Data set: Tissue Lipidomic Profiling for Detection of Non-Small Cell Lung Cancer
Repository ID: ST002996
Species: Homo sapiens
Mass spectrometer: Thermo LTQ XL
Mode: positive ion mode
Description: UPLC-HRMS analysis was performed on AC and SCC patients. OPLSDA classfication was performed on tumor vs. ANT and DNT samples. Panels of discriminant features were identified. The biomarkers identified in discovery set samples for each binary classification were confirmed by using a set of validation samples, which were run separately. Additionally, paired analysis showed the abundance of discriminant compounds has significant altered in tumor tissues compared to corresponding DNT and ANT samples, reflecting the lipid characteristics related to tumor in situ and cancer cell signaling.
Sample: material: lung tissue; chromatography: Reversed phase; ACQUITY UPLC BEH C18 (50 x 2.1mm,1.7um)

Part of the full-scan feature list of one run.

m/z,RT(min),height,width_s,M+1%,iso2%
633.1503,1.90,6.9e5,5,-,-
121.1225,1.91,7.1e6,38,-,-
563.0690,1.91,4.8e6,7,79,-
835.5857,1.91,4.7e6,8,82,-
328.3210,1.91,4.2e6,8,20,-
548.3942,1.91,3.8e6,8,83,-
611.1677,1.91,1.8e6,6,51,43
593.1574,1.91,1.1e6,7,-,-
813.5745,1.93,5.0e6,8,94,-
812.5424,1.93,3.0e6,8,-,-
714.4701,1.93,1.7e6,14,51,-
656.5304,1.93,1.5e6,8,40,-
205.0683,1.93,1.5e6,11,-,-
442.4004,1.93,7.6e5,15,-,-
790.5586,1.95,1.2e7,21,-,-
791.5610,1.95,1.0e7,12,36,5
533.7181,1.95,2.8e6,9,96,-
856.5688,1.95,1.8e6,11,-,-
888.5590,1.95,1.8e6,27,57,-
874.5793,1.95,1.7e6,15,44,24
890.5740,1.95,1.6e6,18,46,22
872.5640,1.95,1.3e6,29,50,-
906.5693,1.95,9.3e5,28,-,-
508.4363,1.97,4.8e6,8,36,5
792.0614,1.97,4.4e6,9,83,-
485.5042,1.97,8.5e5,8,31,-
769.5465,1.99,6.5e6,8,80,-
548.3766,1.99,4.3e6,9,36,7
728.4856,1.99,2.9e6,7,50,-
519.0428,1.99,2.2e6,7,77,-
612.5036,1.99,1.5e6,7,37,-
409.2739,1.99,1.4e6,6,-,-
457.2770,1.99,1.4e6,11,27,-
566.3881,1.99,1.4e6,9,37,-
455.3343,1.99,1.3e6,8,30,-
788.5063,1.99,1.3e6,13,63,-
838.5584,1.99,1.1e6,16,52,-
812.5061,1.99,1.0e6,20,-,-
966.6293,1.99,9.5e5,9,66,-
504.3670,1.99,8.6e5,8,-,-
846.5124,1.99,8.1e5,12,66,-
651.5343,1.99,7.5e5,5,-,-
806.5537,2.01,9.3e6,14,47,-
747.5333,2.01,6.6e6,9,82,-
325.3213,2.01,6.2e6,7,28,-
564.3717,2.01,2.4e6,9,39,-
344.3521,2.01,2.1e6,7,22,-
830.5165,2.01,1.2e6,13,48,-
524.4078,2.01,8.8e5,13,-,-
848.5258,2.01,7.9e5,12,37,-
630.4127,2.01,7.9e5,7,40,-
832.5309,2.01,7.0e5,22,-,-
814.5219,2.03,1.3e6,11,-,-
833.5724,2.03,1.1e6,26,-,-
256.2270,2.03,1.1e6,7,-,-
794.4959,2.03,7.7e5,12,46,-
568.4783,2.05,1.8e6,8,31,-
716.4003,2.07,9.6e6,7,44,17
293.2837,2.07,7.4e6,8,21,-
725.5203,2.07,6.5e6,9,76,-
578.4178,2.07,3.2e6,8,36,-
332.2922,2.07,2.7e6,7,22,-
425.3049,2.07,1.7e6,8,31,-
721.3556,2.07,1.7e6,8,69,21
394.2628,2.07,1.4e6,8,-,-
699.3735,2.07,1.3e6,7,40,-
808.5600,2.07,1.3e6,15,26,-
275.2727,2.07,1.1e6,7,-,-
703.5072,2.09,7.4e6,9,80,-
770.4962,2.09,4.2e6,7,46,-
447.2869,2.09,1.1e6,7,-,-
500.4673,2.09,1.1e6,11,35,-
480.3445,2.09,7.8e5,9,-,-
565.3012,2.09,7.8e5,8,50,-
815.5250,2.09,7.7e5,12,-,-
524.4520,2.11,1.6e6,8,43,-
681.4941,2.13,8.1e6,8,76,-
445.3674,2.13,8.5e5,8,-,-
512.3946,2.15,2.2e6,8,33,-
517.3500,2.15,1.6e6,7,37,-
495.3680,2.15,7.7e5,7,34,-
659.4810,2.17,9.2e6,8,71,-
149.0233,2.17,3.7e6,11,9,-
114.0916,2.17,3.2e6,6,-,-
413.2660,2.17,1.9e6,6,27,-
279.1591,2.17,1.9e6,29,14,-
480.4258,2.17,1.7e6,8,37,-
310.3252,2.17,9.0e5,9,-,-
298.3102,2.17,8.8e5,6,-,-
391.2841,2.19,1.1e7,7,26,3
637.4680,2.19,9.4e6,8,62,-
796.5119,2.19,1.6e6,18,49,-
950.6341,2.19,1.4e6,12,51,20
209.0808,2.19,1.1e6,9,-,-
191.0702,2.19,9.0e5,9,-,-
254.2477,2.19,8.3e5,18,-,-
319.2993,2.21,8.1e6,7,24,-
788.5429,2.21,5.7e6,20,52,-
510.3554,2.21,4.7e6,7,28,6
671.6444,2.21,3.0e6,7,44,-
536.3712,2.21,2.6e6,7,34,-
846.5488,2.21,1.3e6,13,58,-
240.2321,2.21,7.7e5,15,-,-
301.2889,2.21,7.3e5,7,-,-
226.2164,2.21,7.2e5,9,-,-
604.4335,2.21,7.0e5,8,35,-
369.3515,2.23,1.1e7,7,30,4
615.4551,2.23,7.5e6,8,64,-
367.3358,2.23,4.8e6,7,30,-
816.5737,2.23,3.4e6,26,44,-
372.2929,2.23,3.1e6,7,23,-
832.5688,2.23,2.2e6,26,-,-
256.2270,2.23,1.3e6,7,-,-
436.3996,2.23,1.2e6,7,32,-
552.3096,2.23,8.1e5,8,41,-
358.3078,2.23,6.9e5,8,-,-
401.3415,2.25,5.5e6,7,31,5
312.3261,2.25,1.1e6,8,21,-
468.4411,2.25,8.3e5,9,33,-
1168.8497,2.25,7.5e5,7,61,-
747.5918,2.27,1.8e6,6,44,-
400.3786,2.27,1.1e6,8,32,-
571.3626,2.27,9.4e5,8,29,-
742.6367,2.27,9.0e5,7,49,-
568.4271,2.27,9.0e5,8,39,-
593.4422,2.29,7.1e6,8,65,-
814.5585,2.29,3.7e6,22,50,-
456.3684,2.29,2.2e6,7,29,-
371.3156,2.29,2.2e6,7,27,-
439.3419,2.29,1.8e6,7,28,-
621.3105,2.29,1.0e6,6,36,-
638.3370,2.29,8.7e5,7,44,-
571.4292,2.31,7.0e6,8,64,-
392.3736,2.31,1.1e6,7,-,-
1124.8242,2.31,9.7e5,8,66,-
1078.6107,2.31,9.4e5,7,67,32
375.3469,2.31,8.6e5,8,-,-
549.4162,2.34,5.9e6,8,65,-
1080.7976,2.34,1.0e6,8,55,22
536.4079,2.34,7.0e5,9,38,-
666.3834,2.38,1.4e6,8,44,12
164.0198,2.38,7.5e5,8,-,-
689.4594,2.38,7.4e5,7,38,-
527.4031,2.40,5.0e6,8,63,-
368.4251,2.40,4.5e6,11,27,5
1036.7716,2.40,1.1e6,8,63,20
479.3733,2.42,5.2e6,7,31,6
501.3551,2.42,2.1e6,9,33,-
992.7452,2.42,1.2e6,9,59,22
505.3898,2.44,3.8e6,7,54,-
565.4045,2.46,8.5e5,7,-,-
948.7187,2.48,1.5e6,8,58,17
564.4391,2.48,1.3e6,8,31,-
431.1790,2.50,1.1e7,7,28,3
856.5693,2.50,3.2e6,11,46,-
538.4234,2.50,2.8e6,8,34,8
483.3768,2.50,2.7e6,8,51,-
622.4442,2.50,1.8e6,8,33,-
324.3262,2.50,7.6e5,8,-,-
592.4338,2.52,8.1e5,8,-,-
351.2684,2.52,7.0e5,9,-,-
494.3606,2.54,3.1e6,8,30,-
144.9822,2.54,2.8e6,53,-,-
904.6925,2.54,1.6e6,10,57,16
582.3766,2.54,1.2e6,11,-,-
461.3633,2.54,1.2e6,8,52,-
538.1449,2.56,5.9e6,12,47,29
521.1183,2.56,3.4e6,7,45,27
860.6665,2.58,1.9e6,8,55,15
583.3846,2.58,1.5e6,10,36,-
429.4052,2.60,2.2e6,37,-,-
422.3032,2.62,2.6e6,36,26,-
590.4545,2.64,3.3e6,8,31,6
463.3782,2.64,2.0e6,11,29,-
816.6401,2.64,1.9e6,8,60,14
510.4520,2.66,6.3e6,8,37,7
146.9803,2.66,1.3e6,53,-,-
772.5118,2.66,1.1e6,17,44,-
484.4362,2.68,5.1e6,10,32,7
610.4314,2.68,3.7e6,8,41,16
953.5712,2.68,1.1e6,6,63,-
772.6143,2.70,2.2e6,8,41,11
435.3471,2.74,4.6e6,7,32,5
937.5797,2.74,1.7e6,7,70,-
442.4005,2.74,1.3e6,33,-,-
932.6241,2.74,1.0e6,7,60,-
674.4753,2.74,9.6e5,8,40,-
642.4364,2.74,8.4e5,13,-,-
377.2839,2.76,1.5e6,7,29,-
728.5879,2.78,2.4e6,7,45,11
102.1282,2.78,1.6e6,52,-,-
540.4266,2.78,9.5e5,14,-,-
415.2115,2.80,3.3e6,5,26,-
586.4682,2.80,2.1e6,8,47,13
445.1200,2.80,1.7e6,7,31,21
730.2459,2.80,1.5e6,7,66,57
432.2382,2.80,1.0e6,5,-,-
716.2289,2.80,9.8e5,6,64,58
667.1764,2.80,8.6e5,8,-,-
223.0632,2.80,7.3e5,8,-,-
